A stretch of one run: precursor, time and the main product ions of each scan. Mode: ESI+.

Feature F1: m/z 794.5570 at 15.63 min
| m/z | rel. int. |
|---|---|
| 146.980 | 13 |
| 184.074 | 100 |
| 185.080 | 17 |
| 542.491 | 10 |
| 543.493 | 6 |
| 666.486 | 8 |
| 725.554 | 18 |
| 726.553 | 10 |
| 756.540 | 5 |
| 778.536 | 8 |
| 791.571 | 8 |

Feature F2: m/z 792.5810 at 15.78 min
| m/z | rel. int. |
|---|---|
| 124.998 | 5 |
| 146.980 | 8 |
| 167.978 | 4 |
| 184.073 | 100 |
| 185.075 | 8 |
| 186.081 | 4 |
| 542.484 | 12 |
| 543.488 | 3 |
| 595.480 | 2 |
| 621.486 | 3 |
| 651.523 | 3 |
| 666.480 | 6 |
| 725.555 | 9 |
| 726.537 | 4 |
| 756.570 | 3 |
| 778.529 | 4 |
| 782.556 | 4 |
| 783.576 | 3 |
| 788.616 | 5 |
| 789.618 | 8 |
| 790.579 | 10 |
| 792.590 | 18 |

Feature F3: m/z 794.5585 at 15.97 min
| m/z | rel. int. |
|---|---|
| 146.980 | 16 |
| 184.073 | 100 |
| 185.074 | 15 |
| 542.493 | 4 |
| 600.501 | 4 |
| 621.475 | 7 |
| 622.487 | 4 |
| 725.549 | 8 |
| 728.526 | 3 |
| 745.486 | 4 |
| 782.571 | 31 |
| 783.568 | 19 |
| 784.568 | 8 |
| 785.595 | 4 |
| 791.566 | 5 |
| 792.589 | 16 |

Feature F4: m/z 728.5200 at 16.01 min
| m/z | rel. int. |
|---|---|
| 109.103 | 4 |
| 146.981 | 34 |
| 147.986 | 3 |
| 184.074 | 100 |
| 211.203 | 5 |
| 239.242 | 4 |
| 361.274 | 5 |
| 362.274 | 4 |
| 364.260 | 4 |
| 413.198 | 3 |
| 523.467 | 8 |
| 524.478 | 4 |
| 542.488 | 13 |
| 543.494 | 8 |
| 545.456 | 7 |
| 546.448 | 3 |
| 584.513 | 4 |
| 666.473 | 4 |
| 667.494 | 4 |
| 669.461 | 4 |
| 670.429 | 5 |
| 725.550 | 19 |
| 726.555 | 17 |
| 728.520 | 68 |

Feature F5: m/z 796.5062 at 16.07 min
| m/z | rel. int. |
|---|---|
| 146.983 | 14 |
| 184.072 | 100 |
| 441.235 | 6 |
| 523.466 | 6 |
| 524.483 | 6 |
| 543.487 | 8 |
| 545.453 | 8 |
| 546.464 | 11 |
| 621.482 | 6 |
| 669.440 | 8 |
| 725.555 | 6 |
| 728.515 | 13 |
| 729.515 | 11 |
| 745.467 | 6 |
| 782.568 | 18 |
| 783.565 | 8 |
| 792.578 | 6 |
| 793.591 | 8 |
| 794.498 | 5 |
| 794.585 | 8 |
| 796.503 | 13 |

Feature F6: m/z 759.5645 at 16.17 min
| m/z | rel. int. |
|---|---|
| 124.999 | 6 |
| 146.984 | 9 |
| 184.074 | 100 |
| 185.077 | 9 |
| 551.494 | 5 |
| 669.464 | 5 |
| 706.538 | 8 |
| 707.539 | 4 |
| 708.541 | 4 |
| 728.513 | 9 |
| 729.532 | 9 |
| 755.540 | 15 |
| 756.546 | 34 |
| 757.557 | 15 |
| 759.575 | 4 |

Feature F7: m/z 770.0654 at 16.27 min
| m/z | rel. int. |
|---|---|
| 146.979 | 9 |
| 184.073 | 100 |
| 185.078 | 8 |
| 186.075 | 6 |
| 571.470 | 5 |
| 572.467 | 4 |
| 621.481 | 8 |
| 627.536 | 5 |
| 706.541 | 4 |
| 728.515 | 12 |
| 729.503 | 8 |
| 730.529 | 5 |
| 732.549 | 14 |
| 733.542 | 12 |
| 745.479 | 4 |
| 754.533 | 23 |
| 755.535 | 7 |
| 756.539 | 5 |
| 766.572 | 6 |

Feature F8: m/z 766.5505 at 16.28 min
| m/z | rel. int. |
|---|---|
| 146.981 | 7 |
| 184.073 | 100 |
| 185.076 | 8 |
| 186.078 | 4 |
| 546.451 | 4 |
| 579.532 | 4 |
| 601.487 | 5 |
| 621.497 | 4 |
| 706.544 | 9 |
| 707.548 | 6 |
| 725.574 | 5 |
| 728.523 | 22 |
| 729.518 | 6 |
| 732.546 | 11 |
| 733.548 | 7 |
| 734.554 | 5 |
| 754.532 | 12 |
| 755.532 | 8 |
| 762.594 | 4 |
| 763.595 | 7 |

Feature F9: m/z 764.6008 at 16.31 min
| m/z | rel. int. |
|---|---|
| 146.983 | 9 |
| 184.073 | 100 |
| 185.078 | 13 |
| 523.454 | 6 |
| 545.453 | 6 |
| 706.538 | 8 |
| 728.514 | 9 |
| 732.545 | 5 |
| 754.532 | 13 |
| 760.570 | 9 |
| 761.582 | 10 |
| 762.597 | 23 |
| 764.606 | 11 |

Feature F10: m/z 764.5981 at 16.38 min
| m/z | rel. int. |
|---|---|
| 146.980 | 12 |
| 184.074 | 100 |
| 185.080 | 5 |
| 186.077 | 8 |
| 706.534 | 4 |
| 707.542 | 4 |
| 728.524 | 6 |
| 729.512 | 7 |
| 754.531 | 7 |
| 759.584 | 5 |
| 760.568 | 12 |
| 761.570 | 9 |
| 762.594 | 28 |
| 764.594 | 7 |

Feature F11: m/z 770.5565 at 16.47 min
| m/z | rel. int. |
|---|---|
| 146.981 | 22 |
| 184.073 | 100 |
| 185.080 | 10 |
| 186.080 | 9 |
| 728.522 | 9 |
| 732.541 | 18 |
| 733.540 | 9 |
| 754.531 | 27 |
| 755.534 | 17 |
| 768.584 | 20 |

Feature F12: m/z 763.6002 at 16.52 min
| m/z | rel. int. |
|---|---|
| 124.999 | 12 |
| 146.978 | 7 |
| 184.073 | 100 |
| 185.075 | 27 |
| 186.080 | 5 |
| 706.537 | 5 |
| 754.522 | 7 |
| 755.539 | 3 |
| 759.573 | 25 |
| 760.578 | 36 |
| 761.578 | 12 |
| 763.596 | 8 |

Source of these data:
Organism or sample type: Homo sapiens
Instrument: maXis
Study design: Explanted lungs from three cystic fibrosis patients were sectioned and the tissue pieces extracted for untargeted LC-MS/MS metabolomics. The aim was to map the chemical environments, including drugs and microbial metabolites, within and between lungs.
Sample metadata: clinical group: cystic fibrosis; material: lung tissue; extract: ethyl acetate:methanol:water 2:2:1
Study: Cystic Fibrosis Human lung tissue
Tags: cystic fibrosis, human tissue, lung
Repository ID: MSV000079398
